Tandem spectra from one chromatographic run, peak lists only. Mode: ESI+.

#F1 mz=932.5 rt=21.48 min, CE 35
521.3 10
573.4 8
741.6 14
758.6 25
817.7 9
870.7 10
884.6 18
888.6 20
896.8 10
897.6 11
902.6 37
914.0 17
914.6 100
915.6 38

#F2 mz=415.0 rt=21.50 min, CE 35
238.1 4
301.0 5
321.0 2
327.0 100
344.6 13
374.0 2
396.8 18
399.2 5
405.8 3

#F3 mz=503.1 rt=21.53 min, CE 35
221.1 8
258.2 4
265.1 4
281.1 100
298.8 7
341.1 11
389.0 6
409.1 4
415.0 28
466.9 4
483.1 7
484.8 23
486.1 3
493.8 4

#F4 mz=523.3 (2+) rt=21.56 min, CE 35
238.2 6
376.3 5
379.8 25
405.5 6
409.0 4
414.4 100
423.3 30
489.5 5
504.7 20
505.5 35
514.4 13
590.4 14
758.6 23
845.6 10

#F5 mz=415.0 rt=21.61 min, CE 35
238.1 5
301.2 3
320.9 3
327.0 100
344.2 4
344.8 9
396.2 2
397.0 16
399.2 4
405.5 3

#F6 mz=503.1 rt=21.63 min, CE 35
221.1 5
240.2 4
258.2 8
276.3 4
281.1 100
298.8 5
341.2 12
388.8 5
389.5 3
415.0 28
466.9 5
483.0 5
484.2 3
485.0 21

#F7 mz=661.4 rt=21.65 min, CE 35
359.1 10
546.4 9
547.1 24
582.3 16
615.0 12
617.4 36
625.3 14
626.4 22
627.5 13
640.8 10
642.1 11
642.8 23
643.5 100
644.5 49

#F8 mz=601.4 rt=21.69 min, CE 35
204.1 29
299.2 27
353.1 25
370.2 50
374.3 20
398.2 33
427.2 29
431.5 71
437.4 24
455.2 25
487.0 28
566.4 48
582.5 23
583.4 100

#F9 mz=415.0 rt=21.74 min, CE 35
238.1 3
301.1 3
327.0 100
344.7 9
379.0 2
396.4 4
397.1 10
399.1 4

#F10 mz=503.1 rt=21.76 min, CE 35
221.1 7
258.2 4
276.3 4
281.1 100
298.3 4
298.9 3
341.1 11
388.6 4
389.2 6
415.1 24
467.0 5
482.9 7
484.8 18
485.7 4

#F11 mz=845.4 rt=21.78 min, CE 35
434.5 9
584.4 7
661.4 8
731.0 14
783.6 9
785.7 12
797.8 7
798.8 8
801.6 19
809.8 16
815.5 56
826.4 9
827.5 100
828.5 33

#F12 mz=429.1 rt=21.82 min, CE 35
319.0 6
341.1 100
358.2 8
359.0 3
411.0 9

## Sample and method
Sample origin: Homo sapiens
MS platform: Thermo LTQ XL
Sample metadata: method: gel loaded with 2ug_Protein; treatment: exercise on treadmill; material: sweat; fraction: gel slice S; chromatography: Reversed phase; Easy-Spray PepMap 50µm x 150µm, 100Å, 2µm
Data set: The in-gel proteomic characterization of exercise-induced sweat - (part III)
